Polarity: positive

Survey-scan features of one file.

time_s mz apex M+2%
995 652.681 1.7e1 -
995 663.657 1.6e1 -
995 561.526 1.5e1 -
995 635.617 2.1e1 -
995 624.650 2.0e1 -
995 658.619 2.0e1 -
995 575.528 1.6e1 -
995 112.521 7.1e0 -
996 622.614 3.2e1 -
996 646.631 2.9e1 -
996 662.655 2.2e1 -
996 565.541 2.1e1 -
996 102.084 1.3e1 -
996 621.616 2.7e1 -
996 103.957 2.5e1 -
996 643.617 1.4e1 -
996 182.964 9.1e0 -
996 556.482 8.1e0 -
997 591.574 2.4e1 -
997 722.732 1.3e1 -
997 259.163 1.1e1 -
997 620.620 3.6e1 -
997 552.549 3.3e1 -
997 619.598 2.0e1 -
997 510.518 1.8e1 -
997 594.462 1.3e1 -
998 338.355 3.6e1 -
998 550.539 2.8e1 -
998 546.492 1.7e1 -
998 443.346 1.6e1 -
999 592.577 3.5e1 -
999 568.585 2.7e1 -
999 589.554 1.7e1 -
999 720.684 1.2e1 -
999 619.444 1.2e1 -
999 167.036 4.4e1 -
999 606.593 3.4e1 -
999 650.660 2.9e1 -
999 603.561 1.7e1 -
999 437.349 1.6e1 -
999 647.639 1.4e1 -
999 537.527 1.4e1 -
999 509.497 1.0e1 -
1000 674.651 2.4e1 -
1000 676.704 1.8e1 -
1000 571.486 1.6e1 -
1000 147.939 7.1e0 -
1000 182.190 2.5e1 -
1001 510.497 2.0e1 -
1001 602.558 1.9e1 -
1001 406.337 1.7e1 -
1001 593.484 1.6e1 -
1001 637.645 1.4e1 -
1001 112.115 1.1e1 -
1001 141.979 9.6e0 -
1001 536.526 2.2e1 -
1001 526.530 1.9e1 -
1001 399.323 1.6e1 -
1001 601.552 1.3e1 -
1001 518.480 7.1e0 -
1002 103.960 2.5e1 -
1002 564.541 2.5e1 -
1002 716.686 2.1e1 -
1002 548.515 1.7e1 -
1002 582.595 3.0e1 -
1002 610.638 2.9e1 -
1002 522.505 2.2e1 -
1002 645.613 1.8e1 -
1002 229.144 1.1e1 -
1002 519.475 1.1e1 -
1003 638.647 2.3e1 -
1003 534.514 1.9e1 -
1003 642.594 1.7e1 -
1003 637.655 1.5e1 -
1003 331.201 8.1e0 -
1004 646.638 2.9e1 -
1004 587.538 1.6e1 -
1004 575.554 1.5e1 -
1004 618.592 3.5e1 -
1004 603.554 2.5e1 -
1004 550.548 2.3e1 -
1004 549.515 1.7e1 -
1004 519.461 1.0e1 -
1004 140.994 1.0e1 -
1005 394.315 1.9e1 -
1005 105.958 9.0e0 -
1005 540.546 2.6e1 -
1006 634.619 3.5e1 -
1006 605.583 2.8e1 -
1006 577.549 2.2e1 -
1006 112.087 8.1e0 -
1006 273.169 3.3e1 -
1006 624.643 3.0e1 -
1006 567.571 2.1e1 -
1007 566.570 3.4e1 -
1007 632.610 2.9e1 -
1007 553.548 1.7e1 -
1007 627.561 1.3e1 -
1007 498.500 1.2e1 -
1007 630.586 2.7e1 -
